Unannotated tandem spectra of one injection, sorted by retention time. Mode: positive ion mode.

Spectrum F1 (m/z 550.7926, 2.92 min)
84.0425;1290,
133.0617;1586,
136.0788;2043,
199.1795;1613,
212.0573;1290,
213.0563;1371,
213.0847;3708,
230.1135;10000,
231.1120;1666,
235.1495;3171,
236.1242;2070,
245.1241;1613,
317.1129;1371,
321.1546;1586,
337.2209;6182,
365.2171;2527,
406.1542;1344,
435.0116;1317,
443.0682;1532,
455.5517;1747,
532.2505;2258,
548.0565;1909

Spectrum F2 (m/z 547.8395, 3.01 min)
86.0964;5635,
89.0637;1790,
183.1544;3818,
205.0963;1694,
211.1411;3245,
229.1001;1957,
231.1717;6084,
232.1713;1719,
255.0986;1814,
263.1416;1694,
268.1632;2219,
313.6958;2625,
362.2271;2029,
376.2140;10000,
376.7192;8306,
377.2197;1909,
378.7076;2029,
410.2462;1599,
416.3529;1719,
418.7604;1599,
432.7629;2458,
433.2566;1694

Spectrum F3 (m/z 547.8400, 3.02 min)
86.0971;5229,
183.1513;1880,
201.0867;1011,
210.1147;1011,
211.1445;1659,
231.1707;3396,
273.1300;869,
294.8864;1106,
313.6981;1691,
314.1944;1516,
327.6877;1406,
328.1961;1486,
332.2348;884,
342.1795;1042,
353.2292;1343,
362.2224;5103,
376.2178;10000,
376.7195;6318,
413.2272;964,
432.7509;2354,
507.2968;916,
545.2578;900

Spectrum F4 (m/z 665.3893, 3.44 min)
84.0432;1687,
86.0976;10000,
87.1010;2192,
101.0700;2939,
118.0890;1735,
137.0809;2722,
183.1515;1494,
197.1378;1687,
230.1239;1783,
231.1738;3567,
258.1070;2024,
259.1163;1470,
310.2073;2869,
313.6938;1783,
346.2321;1470,
355.1668;1976,
405.2093;3206,
422.7407;1519,
492.2995;1711,
534.2539;2096,
567.8762;1783,
655.3638;1687

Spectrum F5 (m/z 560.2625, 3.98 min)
115.0704;163,
137.0730;148,
138.0186;172,
189.1342;132,
244.0273;132,
259.0397;145,
288.9155;129,
337.2506;179,
361.1237;126,
381.9045;148,
410.8704;182,
422.4873;179,
468.2664;138,
500.2134;228,
504.2056;129,
526.2675;172,
536.2341;126,
540.2321;182,
554.2513;258,
557.2424;295,
558.2267;212,
560.2611;10000

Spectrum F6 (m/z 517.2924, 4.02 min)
126.0214;5742,
175.1157;1273,
177.1644;1198,
183.1167;1730,
197.1361;2015,
199.1478;1426,
208.0698;3555,
209.1294;1236,
210.1472;1216,
211.1479;1958,
213.1656;1273,
227.1432;3879,
227.1790;3689,
241.1927;1674,
242.1936;1236,
243.1743;2529,
319.2433;3650,
337.2534;10000,
338.2542;2852,
413.2651;1331,
462.2663;8994,
463.2651;3157

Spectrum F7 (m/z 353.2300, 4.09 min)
99.0437;807,
100.9695;789,
105.0689;942,
117.0342;961,
140.0309;884,
155.0124;1173,
161.0296;904,
185.0931;846,
199.1455;846,
221.0661;807,
222.0767;923,
236.1291;750,
245.1759;769,
247.1741;750,
249.0270;846,
251.0610;942,
252.1023;942,
254.8744;1289,
283.9611;750,
287.1231;865,
346.8191;846,
353.2306;10000

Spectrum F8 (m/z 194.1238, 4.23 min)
81.9462;446,
92.9074;649,
95.0533;528,
107.0509;3870,
113.9398;704,
125.0707;460,
129.9929;690,
133.0661;420,
135.0444;10000,
135.1004;568,
136.9305;514,
137.9690;623,
140.9502;325,
153.9786;663,
165.0751;555

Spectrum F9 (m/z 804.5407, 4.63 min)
86.0958;953,
169.1354;1576,
217.1427;1654,
226.1230;934,
226.9504;914,
262.9232;1187,
382.7854;1089,
392.8792;973,
440.0923;759,
544.2698;914,
550.9742;720,
560.8384;720,
594.1856;739,
598.3701;720,
653.3271;778,
665.5424;759,
669.2824;953,
670.9084;720,
696.5992;914,
740.1445;875,
770.0395;817,
804.5390;10000

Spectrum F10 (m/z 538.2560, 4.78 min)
98.9827;888,
140.9067;888,
160.0340;863,
180.9298;1041,
184.0755;888,
198.9718;939,
238.9315;1244,
259.1227;1041,
269.0214;1270,
304.8156;990,
314.9535;888,
333.1796;1244,
388.8615;990,
424.1489;939,
451.1344;1294,
483.7465;1472,
493.2453;1015,
496.9356;939,
502.2427;1396,
503.2296;1015,
521.2304;1015,
538.2512;10000

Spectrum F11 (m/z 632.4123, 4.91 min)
213.1621;242,
245.1522;331,
337.2565;216,
355.2639;10000,
356.2655;2510,
357.2698;353,
373.2741;1659,
374.2768;411,
410.2579;213,
410.7636;198,
428.2661;348,
429.2314;197,
431.2766;2108,
432.2802;653,
447.2413;1120,
448.2447;525,
449.2459;241,
465.2526;2317,
466.2564;759,
467.2566;215,
483.2621;484,
484.2783;213

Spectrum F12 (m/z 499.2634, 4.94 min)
316.1576;342,
337.2539;385,
339.1613;330,
356.2650;390,
362.0576;348,
407.1492;535,
409.1815;336,
410.1899;318,
433.2289;324,
435.2259;324,
435.2543;324,
436.2523;403,
441.1203;342,
447.2424;468,
451.2296;403,
453.2595;10000,
453.3167;408,
454.2611;4138,
455.2633;493,
456.7453;318,
464.1888;324,
471.2670;1543

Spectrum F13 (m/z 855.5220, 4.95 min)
232.0990;439,
349.1660;439,
355.2489;674,
428.1845;406,
431.2782;663,
446.9993;449,
447.2415;4834,
448.2495;1316,
449.2408;513,
453.2636;1038,
465.2525;5923,
466.2547;1637,
483.2589;1626,
489.2664;428,
493.2741;471,
534.2479;545,
536.2033;460,
539.3141;428,
601.8766;449,
795.2162;513,
837.5087;717,
855.5283;10000

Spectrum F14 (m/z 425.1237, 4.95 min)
95.0878;396,
145.0986;573,
147.1193;1108,
153.0907;668,
159.1158;977,
163.1098;609,
173.1284;492,
187.1046;411,
187.1496;558,
189.1635;448,
193.1229;389,
213.1560;639,
259.1708;690,
265.1589;441,
276.2081;404,
355.2638;10000,
356.2679;3201,
357.2720;499,
373.2787;624,
393.2144;807,
395.0808;617,
411.2310;778

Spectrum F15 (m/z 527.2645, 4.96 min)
110.0690;394,
140.0686;336,
186.9878;451,
355.2592;586,
408.1656;413,
411.2170;384,
429.2603;384,
431.2751;10000,
432.2797;1028,
433.2794;720,
439.1831;384,
447.2429;1748,
448.2473;1057,
449.2391;346,
449.2888;1182,
455.7205;442,
465.2533;2949,
466.2593;999,
467.2670;471,
477.2141;365,
484.2657;605,
487.2264;403

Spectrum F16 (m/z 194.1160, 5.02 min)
89.0410;662,
91.0534;582,
107.0486;6431,
130.8975;646,
133.0648;598,
135.0430;10000,
136.0387;695,
136.9879;323,
143.9367;630,
167.0556;872,
177.1001;646,
178.9348;420,
179.0800;905

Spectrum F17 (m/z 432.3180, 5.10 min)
83.0498;6949,
97.9905;6269,
119.0879;7797,
148.1235;6102,
173.0990;6442,
177.1260;5761,
179.0489;5761,
202.1655;7289,
216.1834;6269,
223.1528;5934,
227.1786;6609,
232.8608;8137,
275.0663;7457,
282.9013;9827,
312.7003;5934,
324.0393;6609,
357.2815;8985,
371.0453;6949,
375.1923;8472,
385.1520;7457,
414.3016;10000,
416.3118;6442

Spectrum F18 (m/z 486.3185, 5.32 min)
112.0398;779,
164.0791;927,
195.0889;758,
202.9096;737,
216.9268;1031,
258.8169;969,
266.8943;737,
276.9486;1179,
279.1419;905,
313.2715;737,
316.8582;1031,
318.9982;1053,
350.0893;863,
351.9278;863,
360.8851;821,
373.0061;821,
404.7980;779,
408.7464;905,
441.1035;927,
442.1854;821,
453.2564;1116,
486.3165;10000

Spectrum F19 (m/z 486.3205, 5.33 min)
81.0183;729,
90.9774;1202,
98.0573;708,
135.0020;773,
165.0096;687,
187.0336;987,
235.1765;1137,
242.8766;901,
262.0562;751,
318.8768;901,
345.2334;923,
390.0183;944,
397.2732;1180,
398.2731;815,
402.7495;729,
408.1753;837,
415.2778;837,
416.2758;880,
430.2019;794,
437.1770;622,
468.3087;1781,
486.3195;10000

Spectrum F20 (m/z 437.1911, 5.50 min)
84.0821;986,
144.0765;1226,
166.9396;865,
185.8696;745,
192.9526;938,
213.0715;938,
219.9757;986,
226.9058;553,
235.8662;938,
245.0865;769,
284.8362;1010,
308.9052;793,
312.9753;745,
315.7969;1082,
339.8050;841,
355.0338;865,
368.8824;1058,
370.2075;1106,
427.6750;601,
437.1954;10000

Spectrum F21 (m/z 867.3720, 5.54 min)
233.9699;179,
234.9265;198,
270.9290;278,
298.1940;188,
388.8635;198,
453.1660;10000,
454.1687;3835,
455.1659;1454,
456.3362;164,
473.1780;208,
541.2825;253,
549.2853;258,
576.7398;179,
626.7968;188,
633.7270;238,
637.9941;253,
657.4766;208,
708.9363;179,
738.1583;193,
750.1184;203,
778.7637;213,
803.9044;188

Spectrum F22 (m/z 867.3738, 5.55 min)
163.0401;235,
218.9195;415,
264.9266;385,
390.8917;277,
398.1833;223,
437.1852;427,
453.1674;10000,
453.4047;331,
454.1684;2340,
455.1707;1775,
456.1800;253,
468.8261;283,
542.2105;313,
549.2705;241,
582.7533;301,
593.1622;241,
599.1137;247,
602.0637;223,
655.3126;295,
712.8765;241,
781.6987;277,
865.5745;295

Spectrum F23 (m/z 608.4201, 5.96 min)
175.1485;212,
195.1400;430,
215.1808;399,
221.1530;370,
243.2137;275,
261.1877;265,
275.2060;242,
339.2710;341,
357.2793;10000,
358.2831;2202,
359.2848;485,
394.2593;539,
403.2694;492,
412.2723;457,
431.2491;1469,
432.2483;499,
449.2572;1731,
450.2678;444,
467.2657;1016,
468.2732;294,
469.2825;237,
608.4272;446

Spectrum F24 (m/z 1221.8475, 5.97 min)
432.2478;141,
435.2493;242,
437.2630;6191,
438.2696;1671,
439.2924;197,
455.2761;199,
634.8776;125,
636.3754;131,
757.5226;148,
809.5334;139,
823.5414;351,
824.5391;1447,
825.5419;1105,
826.5489;611,
827.5357;843,
828.5284;172,
829.4087;125,
829.5561;10000,
830.5580;4417,
831.5600;1573,
832.0212;135,
832.5306;144

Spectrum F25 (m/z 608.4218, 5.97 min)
149.1320;343,
216.1778;355,
221.1538;592,
243.2107;374,
275.1988;623,
357.2781;10000,
358.2834;2939,
359.2830;532,
385.2564;321,
394.2630;355,
394.7621;389,
403.2620;487,
403.7729;479,
412.2740;721,
412.7732;359,
413.2342;411,
415.2826;328,
431.2456;1415,
449.2558;3354,
450.2655;1011,
467.2713;1143,
468.2702;389

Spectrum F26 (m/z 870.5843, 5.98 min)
184.0733;305,
188.1049;375,
263.2379;528,
306.2749;388,
337.2752;10000,
338.2756;1938,
415.2831;388,
417.2388;413,
457.7413;337,
460.2762;1615,
461.2920;579,
473.2378;1520,
474.2391;1577,
475.2358;3630,
476.2468;960,
478.2956;6997,
479.2893;1633,
480.2854;311,
603.3738;356,
645.3138;356,
803.0981;318,
855.5042;305

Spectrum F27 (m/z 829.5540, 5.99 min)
255.2207;330,
331.1708;306,
413.2749;234,
415.2807;708,
415.9430;249,
416.2898;268,
433.2940;349,
435.2448;507,
436.2376;239,
437.1939;1750,
437.2646;10000,
438.1919;473,
438.2703;2324,
439.2237;325,
439.2732;402,
440.2578;311,
451.1743;268,
703.3444;258,
757.4988;411,
759.5015;277,
827.5210;325,
829.5516;995

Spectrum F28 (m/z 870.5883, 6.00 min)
153.0510;822,
155.0090;1415,
337.2718;9082,
338.2764;2925,
339.2822;1300,
415.2926;861,
437.2604;2410,
438.2635;1128,
449.2510;1434,
460.2807;4377,
473.2482;3938,
474.2374;2008,
475.2319;10000,
476.2416;2198,
478.2913;9121,
479.2380;1224,
479.2962;3518,
514.7974;994,
530.1627;822,
627.8851;1224,
641.3591;918,
851.5316;1205

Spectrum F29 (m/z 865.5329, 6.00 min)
80.9470;1450,
211.1150;397,
245.0834;387,
313.1302;462,
337.2758;2664,
357.2792;537,
429.2180;558,
437.2686;2052,
438.2647;677,
460.3069;515,
468.2733;784,
473.2399;10000,
474.2399;3953,
475.1924;494,
475.2361;4221,
475.7951;859,
476.2342;1117,
478.2943;2460,
667.3619;451,
767.1816;473,
807.5391;451,
810.1055;451

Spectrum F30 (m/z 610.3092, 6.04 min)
80.9480;1315,
86.0979;1169,
90.9765;779,
93.0683;682,
104.1054;4382,
105.1101;763,
117.0663;812,
119.0849;1136,
135.1162;876,
146.9828;1542,
194.1132;795,
291.9789;844,
313.2024;682,
437.2692;1120,
439.2280;1753,
439.2682;812,
461.1958;731,
483.2491;10000,
484.2584;2062,
520.1550;682,
542.3182;4724,
543.3177;1348

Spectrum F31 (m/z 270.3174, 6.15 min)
88.0740;620,
102.1303;688,
103.1318;592,
156.8929;344,
158.1930;358,
186.2192;2549,
210.8107;895,
245.0826;523,
253.0507;441,
270.3161;10000

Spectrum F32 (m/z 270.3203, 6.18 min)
84.9582;3081,
98.0958;2202,
102.1239;3209,
127.0341;3081,
130.8956;3272,
135.0031;1384,
135.0808;1761,
154.9392;2328,
164.9263;2706,
174.0634;3019,
176.9421;1825,
184.1993;2013,
186.2207;10000,
194.9124;3081,
199.0473;3019,
254.2476;1950,
255.0951;3081

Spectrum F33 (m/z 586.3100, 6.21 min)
104.1068;3765,
146.9800;1420,
266.0086;617,
277.1326;725,
295.9685;679,
313.2721;1852,
314.2827;1003,
320.9911;602,
364.3047;617,
367.9819;849,
437.1979;2021,
455.2523;663,
457.0850;555,
459.1877;695,
459.2456;10000,
460.2583;2700,
467.0724;540,
478.3199;617,
499.2105;617,
518.3240;5356,
519.3054;1497,
525.0399;571

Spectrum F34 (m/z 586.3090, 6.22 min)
96.0889;407,
104.1071;4829,
231.0290;498,
244.2298;407,
246.8772;498,
263.0789;407,
273.9653;656,
313.2735;1991,
413.2339;464,
415.2152;565,
423.8287;441,
437.2057;1188,
459.2497;10000,
460.2506;1787,
461.2574;781,
480.2066;554,
510.8943;532,
518.3228;4141,
519.3307;2206,
520.3152;746,
546.2050;464,
546.9761;554

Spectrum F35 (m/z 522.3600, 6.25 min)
86.0974;1212,
104.1084;1517,
105.1113;601,
120.0864;468,
125.0008;1080,
135.0087;591,
146.9815;1508,
157.1428;509,
166.1002;479,
184.0739;10000,
185.1323;519,
202.1243;733,
211.1502;560,
314.2824;489,
337.2758;601,
339.2723;499,
340.2717;682,
403.2805;468,
460.2483;3533,
478.3167;489,
520.2727;815,
520.3470;601

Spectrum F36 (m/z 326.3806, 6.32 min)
84.9566;266,
85.0996;258,
165.1270;387,
173.0219;346,
184.2056;387,
186.2246;2135,
187.2352;419,
197.0808;363,
198.9982;193,
210.9681;322,
220.8696;210,
227.1458;242,
235.2449;314,
259.0167;548,
267.0344;346,
309.2470;274,
326.3784;10000

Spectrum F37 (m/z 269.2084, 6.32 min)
133.0627;2849,
153.1263;1787,
186.2249;10000,
192.9124;2319,
228.1309;2367,
229.0518;1208,
269.2097;1932

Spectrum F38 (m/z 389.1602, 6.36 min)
91.0549;7212,
92.0580;1245,
149.0237;898,
182.0355;1221,
211.0270;10000,
211.0691;1383,
212.0267;2559,
227.1902;1152,
229.0351;5532,
230.0395;1106,
247.0446;9653,
248.0443;1705,
276.2419;1428,
281.0508;991,
285.1863;898,
287.0567;3733,
305.0709;1428,
306.1468;1060,
323.0792;3872,
324.0703;1428,
325.0768;922,
387.2473;1245

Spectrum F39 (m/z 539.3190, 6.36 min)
81.0690;723,
103.0963;511,
104.1085;586,
112.0752;549,
123.1174;598,
124.1166;698,
128.9539;486,
146.9804;586,
152.1243;436,
165.0177;524,
177.1336;760,
180.1404;424,
200.9491;1085,
220.8616;424,
225.0872;573,
247.8555;436,
284.2166;449,
337.2603;710,
340.3205;486,
485.2765;549,
525.3981;549,
539.3211;10000

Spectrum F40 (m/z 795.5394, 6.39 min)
86.0967;843,
138.0520;820,
258.0069;820,
300.8993;1054,
301.0716;937,
320.8665;1710,
333.1048;1288,
335.2162;820,
352.8966;1007,
363.9235;1054,
388.8510;1991,
410.8745;1499,
416.8635;797,
436.8721;797,
441.3084;820,
444.7262;1007,
452.8079;843,
484.2417;984,
526.7396;1405,
545.0257;843,
680.0234;1288,
795.5395;10000

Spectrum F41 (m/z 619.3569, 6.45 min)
128.9548;850,
228.0488;4861,
229.0547;1234,
247.9288;1103,
268.9844;813,
290.9305;1224,
309.9556;1140,
331.9510;1196,
351.9640;1205,
393.9666;2683,
411.9836;1000,
413.9766;2607,
455.9829;1943,
457.9814;1654,
475.9963;3711,
477.9911;3440,
540.0055;10000,
540.9996;1019,
558.0192;3635,
583.3329;2084,
601.3420;2439,
602.0081;832

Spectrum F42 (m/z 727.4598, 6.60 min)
121.9531;895,
128.9547;1096,
135.0021;984,
184.0748;895,
195.0067;895,
226.9483;783,
262.9212;939,
262.9522;1298,
320.8635;1768,
341.1994;1432,
346.7916;828,
360.1914;783,
392.8568;939,
396.8297;1052,
404.9154;1163,
417.8656;806,
432.8493;850,
503.2086;806,
520.2074;872,
630.1050;828,
657.0898;917,
727.4608;10000

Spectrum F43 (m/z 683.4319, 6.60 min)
158.9614;745,
158.9824;712,
200.9464;663,
206.8974;663,
216.9247;1068,
246.0151;987,
284.8089;599,
303.8812;647,
339.9178;825,
347.1786;696,
347.2929;712,
351.2032;631,
386.8475;696,
411.2806;599,
416.8732;615,
432.9897;777,
477.9467;890,
487.2961;1068,
499.1418;777,
530.8743;663,
644.2108;583,
683.4357;10000

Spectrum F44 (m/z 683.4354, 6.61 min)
156.0762;595,
158.9642;900,
170.9421;547,
245.1289;627,
257.1063;563,
259.1677;627,
341.2090;852,
342.0226;611,
342.9094;579,
349.1814;692,
364.7927;627,
404.8353;563,
413.2131;563,
456.1587;692,
458.9274;579,
472.2103;563,
487.2723;579,
517.2297;804,
546.3491;1061,
572.8748;740,
633.4063;692,
683.4404;10000

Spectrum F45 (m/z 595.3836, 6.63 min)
98.9217;634,
125.0556;687,
151.1516;810,
184.8846;1003,
200.9491;1549,
209.0851;669,
216.9409;634,
226.9458;828,
251.1637;792,
252.8772;880,
256.8972;1109,
271.1597;1021,
308.8657;810,
312.3355;968,
363.7995;828,
364.9606;1232,
391.2245;669,
454.2735;1039,
461.1273;669,
593.3448;651,
593.4597;669,
595.3864;10000

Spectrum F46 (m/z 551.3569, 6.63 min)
128.9487;573,
151.1488;843,
158.9621;1332,
180.1444;506,
184.0715;1400,
199.0948;776,
202.8989;658,
223.1317;489,
262.1822;725,
264.2684;3086,
271.1997;540,
277.9328;489,
289.0701;692,
345.2420;2344,
346.2439;776,
363.1892;540,
419.1538;809,
487.0298;489,
505.2834;793,
548.8709;1028,
549.3319;725,
551.3594;10000

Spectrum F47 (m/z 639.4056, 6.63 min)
107.0867;704,
158.9652;1117,
181.0770;653,
183.1036;584,
184.0772;825,
200.9610;876,
226.9545;670,
298.2473;825,
301.1694;653,
302.1724;653,
303.1959;533,
318.1158;756,
332.1669;790,
358.9995;721,
396.9017;687,
436.9232;687,
485.1842;756,
496.4081;550,
530.1225;567,
613.8853;670,
619.5026;704,
639.4050;10000

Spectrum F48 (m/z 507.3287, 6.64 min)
90.9764;2200,
121.0426;950,
128.9560;925,
173.0970;975,
174.0674;725,
175.0287;800,
256.2638;900,
264.2696;900,
272.1291;825,
315.1956;925,
318.8574;725,
321.8658;1475,
329.1697;1500,
366.2399;725,
367.3112;900,
371.1697;800,
427.3156;750,
427.8251;825,
437.2580;1200,
461.2699;1175,
465.1939;1025,
507.3328;10000

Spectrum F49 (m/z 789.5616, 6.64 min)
104.1070;831,
158.9657;899,
160.0620;876,
184.0749;3416,
200.9478;922,
226.9494;1865,
249.1861;1034,
252.8869;1034,
254.9035;876,
255.9746;899,
294.1695;966,
310.9163;1438,
310.9494;1146,
320.8627;1304,
322.8605;944,
345.1902;1056,
455.1946;1101,
456.2142;1101,
698.1220;1101,
707.7677;831,
774.8420;899,
789.5558;10000

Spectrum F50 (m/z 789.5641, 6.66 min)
85.0990;814,
174.9556;1447,
184.0721;2639,
184.8859;796,
200.9559;1791,
226.9512;2279,
260.1262;742,
310.8228;1465,
310.9464;1085,
320.8711;1338,
344.2226;814,
363.2555;742,
378.9123;1049,
393.7889;886,
440.9631;832,
456.8387;886,
479.1179;723,
566.8923;995,
728.2970;850,
760.5021;868,
785.4753;759,
789.5600;10000

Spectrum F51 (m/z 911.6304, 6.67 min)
104.9915;797,
158.9642;1815,
166.0629;963,
174.9517;759,
219.0173;741,
226.9499;2278,
232.9146;1426,
248.9335;870,
252.1280;889,
272.9781;722,
311.9492;981,
315.1972;870,
328.0273;778,
336.9368;926,
402.9676;889,
404.9155;944,
436.8994;1037,
550.7496;741,
673.4813;741,
870.3492;1000,
879.6230;926,
911.6306;10000

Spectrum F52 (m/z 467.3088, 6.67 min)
128.9520;1141,
153.1407;845,
158.9637;662,
184.8832;891,
192.9226;867,
211.0995;1050,
230.1672;731,
268.1906;981,
270.0071;981,
277.1223;685,
297.8006;753,
300.0589;913,
302.2168;662,
381.1969;731,
421.1921;1324,
441.2380;639,
464.3102;1804,
464.7470;1416,
465.2502;639,
465.3206;867,
465.3915;1119,
467.3059;10000

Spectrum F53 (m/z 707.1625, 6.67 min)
125.0067;1758,
128.9586;1154,
158.9641;2061,
161.0204;989,
174.9550;1044,
184.0770;3984,
200.9511;2006,
226.9513;1099,
230.9622;1071,
275.1335;989,
299.0057;1263,
328.8246;989,
437.2570;989,
444.7250;1044,
464.1862;1511,
465.0223;1016,
477.7618;1373,
487.7746;961,
497.3449;1071,
572.3243;1566,
688.4883;1044,
707.1677;10000

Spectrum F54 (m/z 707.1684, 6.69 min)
184.0766;3606,
185.0832;988,
200.9534;2791,
226.9466;963,
227.9915;963,
232.9068;938,
294.1681;1210,
301.0401;1432,
336.9261;1111,
352.2997;889,
373.1824;963,
374.4505;1037,
444.1368;914,
457.9771;1062,
469.3206;1235,
481.2325;963,
508.8692;938,
599.1306;1284,
622.3237;1160,
644.0275;1777,
693.4193;963,
707.1638;10000

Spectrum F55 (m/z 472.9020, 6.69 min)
90.9738;668,
141.9591;1002,
164.9329;913,
171.0175;913,
200.9034;802,
200.9526;10000,
216.0960;779,
217.9279;913,
221.1262;1247,
226.9581;1270,
264.9218;847,
272.0211;579,
282.2742;824,
339.1874;913,
343.2276;1537,
345.0829;468,
358.2280;646,
430.2723;1113,
437.2632;623

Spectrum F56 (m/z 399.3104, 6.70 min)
86.0969;1406,
111.0809;669,
123.0819;515,
148.0777;566,
159.0253;617,
184.0750;823,
206.9743;412,
231.0806;875,
243.9415;378,
252.2636;806,
264.2651;532,
293.1552;600,
333.0667;583,
399.3087;10000

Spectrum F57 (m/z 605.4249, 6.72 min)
122.0282;969,
128.9546;950,
133.0760;775,
155.1044;795,
177.1623;853,
200.9521;10000,
211.1421;795,
226.9564;775,
268.9448;737,
272.1695;775,
277.8873;737,
279.1974;969,
336.9270;814,
352.8436;1744,
355.2815;795,
358.8479;775,
401.8003;698,
404.2365;872,
478.2890;659,
489.2676;678,
548.3509;872,
605.4266;7441

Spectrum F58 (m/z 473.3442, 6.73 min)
90.9780;793,
111.0798;418,
113.0594;364,
119.0848;461,
134.9974;471,
174.9493;429,
177.1252;343,
185.0762;407,
200.9520;1565,
210.1188;396,
211.0590;493,
213.0071;343,
213.0530;536,
231.0117;568,
248.1303;386,
250.1706;493,
287.2362;396,
338.2930;461,
379.0269;590,
412.2348;461,
440.2802;364,
473.3477;10000

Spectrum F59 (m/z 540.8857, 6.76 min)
83.0622;390,
130.0894;481,
158.9655;1342,
182.8957;408,
200.9522;10000,
224.0686;408,
224.8799;345,
226.9473;390,
254.9005;354,
256.2680;779,
264.2675;1949,
265.2768;308,
282.2749;952,
283.2580;607,
296.2984;481,
310.2823;335,
311.2947;444,
312.7251;345,
320.8625;462,
336.9290;843,
346.2420;308,
346.7923;453

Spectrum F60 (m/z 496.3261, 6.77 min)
90.9777;4102,
104.1094;651,
133.0911;1301,
142.9405;1223,
158.9636;9546,
161.0159;908,
174.0157;769,
181.0437;769,
183.0403;3352,
184.0766;690,
185.8913;848,
207.1204;1105,
226.9527;6685,
227.9574;671,
253.2418;631,
255.2248;868,
284.8227;947,
291.0837;730,
312.8313;710,
437.2603;1361,
437.3067;612,
496.3278;10000

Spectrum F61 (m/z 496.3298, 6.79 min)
83.0573;763,
90.9763;2152,
112.0669;1116,
158.9635;10000,
164.9303;822,
177.1627;1096,
184.0729;626,
184.8816;626,
204.9275;763,
208.1674;704,
226.8767;724,
226.9519;7534,
242.8553;724,
302.7975;646,
359.2087;724,
362.9262;861,
368.9825;665,
395.4105;724,
416.9652;743,
437.2699;1272,
478.3451;998,
496.3317;9121

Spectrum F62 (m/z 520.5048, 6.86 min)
86.0931;599,
104.1093;836,
109.1024;773,
163.0110;647,
184.0729;962,
184.8871;1324,
200.9686;678,
208.1421;536,
252.2713;2744,
252.8694;726,
264.2691;10000,
265.2704;1656,
266.2972;615,
272.8984;536,
282.2792;1183,
283.2815;883,
307.1512;615,
333.2810;536,
366.1616;583,
402.9669;552,
517.3499;615,
517.8251;647

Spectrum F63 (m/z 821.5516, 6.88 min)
80.9447;414,
133.0845;475,
158.9630;941,
184.0735;1324,
184.8944;404,
200.9500;910,
226.9505;1365,
227.9584;404,
264.9179;627,
282.2726;455,
319.2608;384,
336.9262;657,
343.2223;394,
352.8963;414,
408.3871;495,
485.2280;435,
492.9238;404,
528.2594;445,
596.9654;404,
640.5895;485,
751.4753;414,
821.5512;10000

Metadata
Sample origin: Lachnospiraceae bacterium oral taxon 500
Mass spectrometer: maXis
Sample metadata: extract: methanol; material: bacterial culture; time: 72 h anaerobic incubation; medium: fecal culture medium with bile salts; method: polar C18 reverse phase, positive ESI, maXis Q-ToF; strain: Lachnospiraceae sp. F0167
Title: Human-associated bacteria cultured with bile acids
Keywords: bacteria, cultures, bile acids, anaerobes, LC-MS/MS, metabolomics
